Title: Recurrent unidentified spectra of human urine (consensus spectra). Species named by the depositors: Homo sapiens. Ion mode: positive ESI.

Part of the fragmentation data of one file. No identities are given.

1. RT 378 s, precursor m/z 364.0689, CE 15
high, over 30%: 364.0691 | mid, 10 to 30%: 189.0386 | low, up to 10%: 151.0754, 284.0102, 322.0445, 188.1286, 277.0390, 247.9996, 295.0500, 143.0790, 271.0106, 177.0030, 299.2864, 283.9928, 188.0317, 165.8107, 148.1853, 198.0202, 98.8964, 60.9897, 67.9325

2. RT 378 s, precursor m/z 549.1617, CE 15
high, over 30%: 549.1616 | low, up to 10%: 181.0719, 205.0153, 442.4217, 246.8191, 279.0644, 118.9408, 353.9395, 326.9375, 282.1790, 286.7716, 108.9546, 271.0677, 87.9603

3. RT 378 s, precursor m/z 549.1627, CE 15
high, over 30%: 549.1627 | low, up to 10%: 181.0715, 395.8487, 384.2314, 473.8521, 276.7251, 233.0263, 121.9690, 539.4786, 200.0312, 479.7108, 62.9773, 57.0801, 151.0756

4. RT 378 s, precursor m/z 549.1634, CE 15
high, over 30%: 549.1627 | low, up to 10%: 462.1289, 161.9095, 393.3355, 79.0113, 269.0298, 259.1439, 404.7885, 89.9703, 277.0840, 161.8647, 177.7886, 107.1285

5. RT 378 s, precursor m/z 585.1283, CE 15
high, over 30%: 403.0706, 281.0336 | mid, 10 to 30%: 421.0819, 299.0438 | low, up to 10%: 403.1282, 239.0229, 257.0337, 237.0432, 421.1378, 409.1535, 402.9870, 508.7915, 540.6481, 90.9499, 231.7519, 114.9561, 287.1172, 314.2904, 331.1043, 363.9191, 360.8484, 304.2319

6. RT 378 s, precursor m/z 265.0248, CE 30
high, over 30%: 255.0404 | mid, 10 to 30%: 84.9600, 237.0298 | low, up to 10%: 102.9705, 58.0653, 120.9811, 219.0194, 84.0809, 56.9649, 265.0246, 130.0500, 177.0548

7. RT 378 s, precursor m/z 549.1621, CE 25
high, over 30%: 549.1630, 257.9735, 239.9631, 123.0796 | mid, 10 to 30%: 181.0725, 325.0151, 299.1004, 130.0500, 396.1711 | low, up to 10%: 326.0138, 235.1559, 221.1399, 519.8959, 253.1102, 462.1300, 384.4655, 450.3693, 212.0682, 446.0623, 369.0059, 267.1274, 145.8554

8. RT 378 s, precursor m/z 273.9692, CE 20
high, over 30%: 268.9638, 189.0065, 170.9958, 250.9529 | mid, 10 to 30%: 255.0400, 207.0172, 196.1116 | low, up to 10%: 232.9278, 152.9853, 202.9871, 245.9928, 250.9386, 255.0539, 129.0650, 252.0162, 270.0286, 167.0331, 121.0274, 84.9587, 197.0442, 269.9669, 232.9425

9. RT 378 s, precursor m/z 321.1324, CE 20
high, over 30%: 321.1318 | mid, 10 to 30%: 298.0015, 236.0008 | low, up to 10%: 279.9925, 280.0138, 297.8701, 280.9948, 93.9032, 285.3264, 201.9546, 111.9189, 82.0847, 203.8857, 92.0217, 317.7366, 304.0605

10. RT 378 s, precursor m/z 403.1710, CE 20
high, over 30%: 182.0809, 302.0321 | mid, 10 to 30%: 209.0807, 227.0912, 359.0538, 237.0177, 251.9952, 221.0030 | low, up to 10%: 222.0063, 183.0845, 226.0453, 358.1127, 191.0700, 227.0480, 121.0281, 164.0706, 388.0349, 252.0182, 270.0059, 386.0559, 269.9905, 226.0007

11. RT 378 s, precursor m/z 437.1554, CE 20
high, over 30%: 261.1232 | low, up to 10%: 262.1264, 262.1072, 203.0536, 297.0055, 357.0258, 114.0658, 261.0598, 254.9947, 278.9948, 141.0177, 113.0228, 70.0647, 260.1277

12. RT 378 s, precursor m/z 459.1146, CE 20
high, over 30%: 418.0547, 399.0836, 417.0942 | low, up to 10%: 181.0721, 436.0648, 315.0056, 379.0306, 417.2596, 215.0513, 379.0551, 144.9588, 275.7262, 395.6930, 179.0706

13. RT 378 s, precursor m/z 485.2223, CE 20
high, over 30%: 485.2212 | low, up to 10%: 178.2277, 181.0723, 397.9924, 141.8687, 393.0828, 323.2451, 62.9795, 228.9419, 153.1682, 198.1516, 57.8996, 222.0044

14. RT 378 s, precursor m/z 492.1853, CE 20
high, over 30%: 407.1569, 492.1845 | mid, 10 to 30%: 278.1145, 60.0559, 260.1033 | low, up to 10%: 86.0353, 389.1458, 433.1365, 450.0409, 330.0070, 389.0544, 432.0270, 448.1941, 190.0810

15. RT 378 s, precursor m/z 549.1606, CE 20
high, over 30%: 549.1620 | mid, 10 to 30%: 181.0719, 178.2271 | low, up to 10%: 205.0157, 123.0791, 396.1652, 452.9846, 514.0695, 56.0051, 65.8870, 165.8903, 206.0826, 526.1495, 229.8093, 439.7430, 377.7258, 491.8105

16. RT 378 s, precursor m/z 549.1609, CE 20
high, over 30%: 549.1619 | mid, 10 to 30%: 325.0157, 181.0720 | low, up to 10%: 369.0054, 239.9624, 257.9729, 299.0988, 205.0155, 396.1706, 501.6033, 470.2170, 371.4083, 468.2749, 292.9134, 284.1366, 350.2145, 205.1993, 101.0908, 396.2215, 140.8389, 288.0541, 70.0897

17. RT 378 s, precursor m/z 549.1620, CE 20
high, over 30%: 549.1619 | low, up to 10%: 123.0789, 299.0999, 462.1309, 420.1186, 396.1706, 130.0497, 276.9781, 61.0081, 513.4548, 484.3372, 242.9167, 276.0125, 54.0312

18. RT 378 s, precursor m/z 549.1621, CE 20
high, over 30%: 549.1622 | low, up to 10%: 299.1001, 123.0791, 235.1558, 114.0662, 205.0155, 96.0018, 320.1273, 537.9485, 495.6731, 232.9816, 264.7569, 209.1320, 347.1579, 523.4494, 181.7950, 63.9666

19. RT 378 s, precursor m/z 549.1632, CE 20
high, over 30%: 549.1630 | low, up to 10%: 123.0792, 343.1618, 197.0603, 460.9532, 267.1272, 314.9502, 526.7049, 154.1692, 160.9814, 407.3461, 348.8574

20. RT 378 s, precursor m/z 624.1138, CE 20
high, over 30%: 429.0602 | mid, 10 to 30%: 447.0707, 430.0638 | low, up to 10%: 182.0808, 348.0389, 252.0174, 427.9954, 385.0701, 359.0913, 448.0734, 366.0490, 270.0279, 442.9916, 367.0521

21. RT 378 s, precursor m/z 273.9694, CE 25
high, over 30%: 189.0065, 170.9959, 268.9638 | mid, 10 to 30%: 255.0399, 207.0172, 196.1116, 250.9530 | low, up to 10%: 152.9851, 202.9871, 84.9586, 255.0540, 129.0650, 232.9278, 121.0275, 226.0381, 161.0113, 250.9385, 190.0097, 185.1278, 270.0287, 105.0688, 145.0310

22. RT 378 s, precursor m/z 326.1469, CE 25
high, over 30%: 194.1042

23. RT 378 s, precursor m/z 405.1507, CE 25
high, over 30%: 151.0756 | mid, 10 to 30%: 344.9958 | low, up to 10%: 61.0397, 363.0071, 134.0966, 237.1352, 178.2271, 265.0384, 403.1057, 133.1561, 381.9455, 229.1062, 99.1249, 201.1228, 345.0892, 55.0814, 110.0721

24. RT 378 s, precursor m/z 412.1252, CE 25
high, over 30%: 236.0922 | mid, 10 to 30%: 389.0542 | low, up to 10%: 181.0726, 412.1248, 407.0638, 218.0820, 343.0481, 371.0439, 361.0590, 236.1288, 170.0820, 280.0226, 315.1893, 225.0371, 304.7872, 282.0469, 64.9813, 362.7816, 285.1900, 273.0521, 274.0122

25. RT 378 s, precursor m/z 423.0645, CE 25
high, over 30%: 423.0643 | low, up to 10%: 397.0847, 405.1016, 361.0824, 379.0739, 163.0617, 235.0826, 181.0720, 292.1040, 261.0044, 247.0931, 247.0582, 343.0717, 214.9998, 405.0505, 421.1156

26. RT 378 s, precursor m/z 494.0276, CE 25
high, over 30%: 317.9951, 336.0057 | mid, 10 to 30%: 238.0383, 308.0439, 336.0381 | low, up to 10%: 256.0489, 318.9984, 337.0090, 280.0490, 334.0594, 396.0598, 360.0393, 414.0703, 292.0489, 316.0485, 182.0807, 354.0491, 320.0434, 239.0419, 378.0492, 275.0336, 266.0336

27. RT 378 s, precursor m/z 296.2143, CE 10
high, over 30%: 296.2143 | low, up to 10%: 158.1173, 173.9719, 235.0048

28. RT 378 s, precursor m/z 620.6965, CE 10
high, over 30%: 620.6957 | low, up to 10%: 181.0718, 419.6950, 115.1274, 483.9594, 240.2608, 205.2417, 574.1738, 615.6588, 227.0086, 180.8141, 550.4703, 282.8654, 50.0773, 300.0856, 66.9055, 99.9368

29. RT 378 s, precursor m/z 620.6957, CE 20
high, over 30%: 510.1156, 620.6954 | mid, 10 to 30%: 440.1105, 316.1615, 511.1192, 188.1029, 611.6902 | low, up to 10%: 375.1295, 612.1909, 583.6946, 259.1392, 467.0953, 603.1859, 437.4848, 371.1047, 113.0708, 596.6820, 602.6861, 257.9803, 441.1154, 400.9666, 132.0443

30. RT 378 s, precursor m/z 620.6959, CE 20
high, over 30%: 510.1163, 620.6953 | mid, 10 to 30%: 511.1189, 316.1624, 440.1101, 611.6909, 375.1301 | low, up to 10%: 612.1926, 188.1033, 583.6956, 467.0985, 527.1484, 508.1219, 259.1400, 181.0724, 584.1987, 574.6906, 387.1984, 264.9678, 441.1149, 498.9192, 131.0817

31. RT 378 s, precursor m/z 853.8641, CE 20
high, over 30%: 274.0923 | mid, 10 to 30%: 292.1028, 204.0867 | low, up to 10%: 186.0760, 275.0957, 167.0339, 197.0443, 257.9804, 494.0316, 398.2092, 512.0092, 541.3593, 256.0817, 141.9061, 747.7315, 282.2300, 321.9675, 431.0752, 477.8589, 260.0023, 416.2918, 99.9570

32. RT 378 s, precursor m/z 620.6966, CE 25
high, over 30%: 510.1165, 440.1110, 620.6962 | mid, 10 to 30%: 375.1307, 511.1191, 467.0996, 260.1035, 357.1194 | low, up to 10%: 188.1039, 441.1123, 379.0582, 342.1092, 299.1468, 181.0725, 380.0661, 281.0456, 440.0383, 131.0817, 611.6874, 301.1621, 299.0576, 316.1631

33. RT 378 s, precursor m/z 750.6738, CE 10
high, over 30%: 750.6734 | mid, 10 to 30%: 610.1437 | low, up to 10%: 728.6662, 454.4738, 525.5005, 74.9053, 188.1051, 524.4912, 545.0829, 560.2523, 193.9775, 298.1482, 514.0607, 202.1582, 138.1758, 442.1091, 378.9897, 589.5209, 706.5055, 538.0223, 626.1197, 108.8828

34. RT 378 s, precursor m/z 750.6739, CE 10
high, over 30%: 750.6732 | low, up to 10%: 178.2283, 690.7444, 715.7646, 235.8975, 660.4029, 343.9978, 331.9879, 171.9899, 275.0719, 616.2141, 66.0695, 188.9283, 541.3630, 399.3695, 193.0645, 63.0905, 60.9895

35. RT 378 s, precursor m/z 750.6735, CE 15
high, over 30%: 750.6727 | mid, 10 to 30%: 286.1405 | low, up to 10%: 189.0870, 291.8798, 88.0071, 237.8143, 255.0225, 256.8969, 185.1540, 372.4225, 560.4545, 53.9807, 122.1073, 59.0480

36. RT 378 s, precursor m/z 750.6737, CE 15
high, over 30%: 750.6730 | low, up to 10%: 286.1404, 129.9005, 719.4820, 619.6688, 78.8710, 182.9637, 489.5392, 642.3759, 489.9424, 418.0410, 234.2003, 263.9930, 456.7618, 213.9200, 228.9814, 344.1515, 440.1581, 53.9660, 77.9466, 126.9089, 613.3531

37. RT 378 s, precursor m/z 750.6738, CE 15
high, over 30%: 750.6738 | mid, 10 to 30%: 286.1399 | low, up to 10%: 367.2153, 494.3812, 613.6247, 265.1635, 187.0711, 637.0263, 400.9286, 400.1850, 189.8726, 111.9446, 665.7277, 437.3212, 613.9589, 192.1139, 433.7255, 276.1475, 538.4463, 119.8616, 65.0608

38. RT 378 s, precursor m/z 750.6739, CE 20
high, over 30%: 750.6736, 286.1405 | mid, 10 to 30%: 187.0718, 189.0874, 412.1479, 283.1037 | low, up to 10%: 162.0552, 384.1523, 395.1199, 613.6276, 287.1448, 619.4108, 613.9603, 367.1256, 683.9564, 104.9759, 694.1910, 343.1609, 378.7796, 706.9637, 67.0034, 340.7563

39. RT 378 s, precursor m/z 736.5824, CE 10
high, over 30%: 736.5818 | mid, 10 to 30%: 257.9806 | low, up to 10%: 181.0719, 546.9724, 499.8302, 353.2553, 147.8928, 403.8968, 615.8522, 154.9170, 375.1753, 440.9401, 405.7070, 330.0397, 412.7201, 529.0955, 167.1526, 151.8083, 128.0413, 62.9424

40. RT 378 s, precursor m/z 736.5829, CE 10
high, over 30%: 736.5823 | low, up to 10%: 181.0720, 271.9224, 426.7408, 480.9846, 697.0565, 187.9681, 84.8695, 491.4998, 225.9722, 53.9937

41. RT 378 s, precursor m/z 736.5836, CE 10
high, over 30%: 736.5831 | mid, 10 to 30%: 178.2247, 181.0718, 732.8290, 570.3642, 637.1802, 539.2590, 123.1103, 390.7336, 604.8092, 686.0200, 599.5383, 128.0458, 314.1847, 84.0825, 177.8742 | low, up to 10%: 212.1045, 391.4451, 415.4758, 283.2277, 73.0352, 405.6552

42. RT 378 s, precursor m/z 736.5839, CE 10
high, over 30%: 736.5828 | mid, 10 to 30%: 181.0724 | low, up to 10%: 581.6515, 606.0260, 509.7497, 327.8846, 134.0800, 351.2970, 109.0637, 180.0451, 564.8179, 126.8481, 401.1700, 378.7722, 643.9244, 561.8893, 519.0250, 169.9624, 97.0869

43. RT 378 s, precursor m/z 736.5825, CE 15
high, over 30%: 736.5812 | low, up to 10%: 257.9810, 559.5326, 175.0543, 181.0723, 258.9828, 404.9871, 108.1197, 727.7446, 202.2442, 171.9563, 150.0011, 364.7814, 491.1128, 109.0265, 129.9085

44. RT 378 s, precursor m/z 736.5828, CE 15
high, over 30%: 736.5825 | mid, 10 to 30%: 181.0721, 178.2259, 257.9806 | low, up to 10%: 405.9789, 560.1166, 672.6839, 300.1957, 372.1659, 97.9924, 503.8094, 133.1561, 55.9850, 111.9356, 649.1487, 91.0155, 376.1628, 595.9017, 54.0159, 261.7715

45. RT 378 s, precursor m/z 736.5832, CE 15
high, over 30%: 736.5817 | mid, 10 to 30%: 257.9804, 181.0721 | low, up to 10%: 411.2743, 298.9519, 349.7150, 132.0442, 105.9527, 253.9107, 279.1301, 412.9572, 175.2041, 476.7338, 134.0647, 74.0159, 56.9039, 169.0828, 91.1174, 72.9627

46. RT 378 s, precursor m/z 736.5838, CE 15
high, over 30%: 736.5811 | mid, 10 to 30%: 257.9809, 181.0719 | low, up to 10%: 62.0640, 487.7862, 396.0752, 335.9397, 629.2731, 333.8275, 105.9599, 400.7086, 187.8461, 385.2241, 622.4882

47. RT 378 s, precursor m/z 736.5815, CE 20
high, over 30%: 736.5822 | mid, 10 to 30%: 257.9805 | low, up to 10%: 367.1012, 401.7873, 547.6547, 564.5970, 478.9647, 244.8360, 374.1866, 677.4758, 255.9893, 491.2143, 590.8011, 255.7910, 325.7644, 79.9373, 81.0793

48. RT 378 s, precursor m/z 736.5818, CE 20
high, over 30%: 736.5807 | low, up to 10%: 440.9217, 732.3325, 316.3835, 187.0604, 233.1483, 116.0887, 498.9494, 346.8908, 426.6840, 438.2225, 333.0556, 572.7132, 214.1248, 301.2406, 158.1570

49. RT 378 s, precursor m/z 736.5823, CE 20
high, over 30%: 736.5821 | mid, 10 to 30%: 116.0705 | low, up to 10%: 453.1613, 732.0773, 581.6037, 732.3350, 129.1019, 398.9705, 207.1294, 115.0086, 55.9012, 164.9606, 367.7341, 128.0374, 394.9150, 532.4371, 528.9864, 695.0471, 156.8368, 523.7347, 533.9392, 54.0177

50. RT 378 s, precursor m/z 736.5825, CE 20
high, over 30%: 736.5825 | mid, 10 to 30%: 181.0721, 257.9805, 74.1079, 346.0320, 363.8470, 223.2838, 367.0993, 460.8367, 716.1447, 456.0075, 657.1252, 216.8871, 582.7954, 234.1565, 207.9343, 213.7674 | low, up to 10%: 128.0132, 79.9654

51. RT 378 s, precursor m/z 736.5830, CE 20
high, over 30%: 736.5824 | mid, 10 to 30%: 257.9809 | low, up to 10%: 181.0717, 173.0572, 371.3074, 264.2683, 65.0880, 286.9798, 539.8458, 710.8517, 235.7488, 362.9197, 116.0049, 463.9450, 151.1892, 405.4466, 305.0107, 55.9537, 607.5711, 420.1548, 58.9241

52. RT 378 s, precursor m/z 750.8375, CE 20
high, over 30%: 750.8375 | mid, 10 to 30%: 186.7971, 241.0881, 214.0297, 365.1546 | low, up to 10%: 649.7965, 134.1638, 410.9153, 227.2845, 627.0261, 337.6775, 142.0453, 54.9424, 100.1325

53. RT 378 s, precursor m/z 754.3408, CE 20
high, over 30%: 754.3415 | mid, 10 to 30%: 187.1075 | low, up to 10%: 129.1020, 750.0853, 750.3448, 244.1283, 123.9529, 661.0804, 208.0742, 463.4573, 529.5099, 300.1006, 188.9404, 433.7507, 708.6605, 52.0826, 242.1202, 531.6815, 112.0624, 516.5126, 340.7480, 202.1319

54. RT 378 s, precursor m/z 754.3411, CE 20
high, over 30%: 754.3416 | low, up to 10%: 314.1911, 455.2317, 658.5989, 456.3053, 201.1705, 344.1024, 85.1052, 537.1922, 287.0218, 494.3401, 216.9195

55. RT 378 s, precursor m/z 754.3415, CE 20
high, over 30%: 754.3418 | mid, 10 to 30%: 383.0044, 578.0590, 579.0586 | low, up to 10%: 178.2247, 410.0391, 474.9502, 196.0607, 369.1719, 750.0869, 551.2276, 401.0170, 440.4367, 262.7661, 187.1078, 283.1911, 749.8392, 634.7806, 125.9462, 377.0200, 489.7135, 332.8922

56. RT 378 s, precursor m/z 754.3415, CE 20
high, over 30%: 754.3412 | low, up to 10%: 257.9807, 329.6758, 194.9617, 687.1889, 523.0765, 303.2639, 301.2734, 425.7915, 159.9620, 68.0223, 148.8851, 661.3062, 341.6621, 63.0784, 101.0158, 89.9855, 120.0042

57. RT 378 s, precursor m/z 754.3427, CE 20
high, over 30%: 754.3409 | mid, 10 to 30%: 187.1082 | low, up to 10%: 256.9159, 667.0662, 315.1645, 354.3442, 376.3735, 704.2302, 164.0471, 587.9285, 115.9782, 489.3540, 601.2969, 62.9941, 111.9944, 57.0507

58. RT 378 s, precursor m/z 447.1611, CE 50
high, over 30%: 108.0440, 182.0808 | mid, 10 to 30%: 140.0702, 90.0546, 226.0384 | low, up to 10%: 208.0276, 164.0702, 252.0176, 197.0118, 183.0843, 121.0281, 109.0473, 191.0586, 271.0598, 134.0596, 150.0546, 270.0284, 179.0014, 85.0278, 254.0106, 226.0008, 56.9642

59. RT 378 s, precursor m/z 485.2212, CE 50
high, over 30%: 485.2205 | low, up to 10%: 397.1041, 424.9058, 451.1690, 181.0713, 346.8588, 238.9705, 157.8947, 93.0062, 84.9152, 185.0987, 97.9001, 141.1568, 81.9458, 98.0807, 53.9207, 109.8754, 74.9939

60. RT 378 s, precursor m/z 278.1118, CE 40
high, over 30%: 190.0956, 191.0795 | mid, 10 to 30%: 208.9862, 164.9849, 210.9905, 153.9801, 232.0806, 192.9797, 162.9805, 180.9798, 128.0712, 236.1732 | low, up to 10%: 190.9641, 236.1010, 236.9698, 129.0743, 278.1118, 212.9698, 254.9800, 186.1113, 194.9743, 210.0445

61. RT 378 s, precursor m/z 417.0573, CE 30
high, over 30%: 417.0566, 378.0456, 360.0350 | mid, 10 to 30%: 255.0025, 303.0137 | low, up to 10%: 387.0455, 373.0665, 273.0129, 227.0075, 399.0828, 405.0562, 208.9969, 241.1057, 163.0612, 255.0398, 127.0391, 371.0501, 296.0292, 334.0565, 273.0504, 332.0398, 389.0620

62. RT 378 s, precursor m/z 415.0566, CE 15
high, over 30%: 415.0564 | low, up to 10%: 239.0769, 239.0899, 181.0719

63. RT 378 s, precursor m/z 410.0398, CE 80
high, over 30%: 194.0126, 56.9649, 176.0020, 208.0282, 190.0177 | mid, 10 to 30%: 150.0075, 199.0279, 181.0173 | low, up to 10%: 212.0232, 163.0068, 226.0388, 157.9915, 84.9599, 131.9969, 178.0176, 144.9810, 168.0180, 169.0172, 180.0331, 162.9915, 179.0017, 197.0123
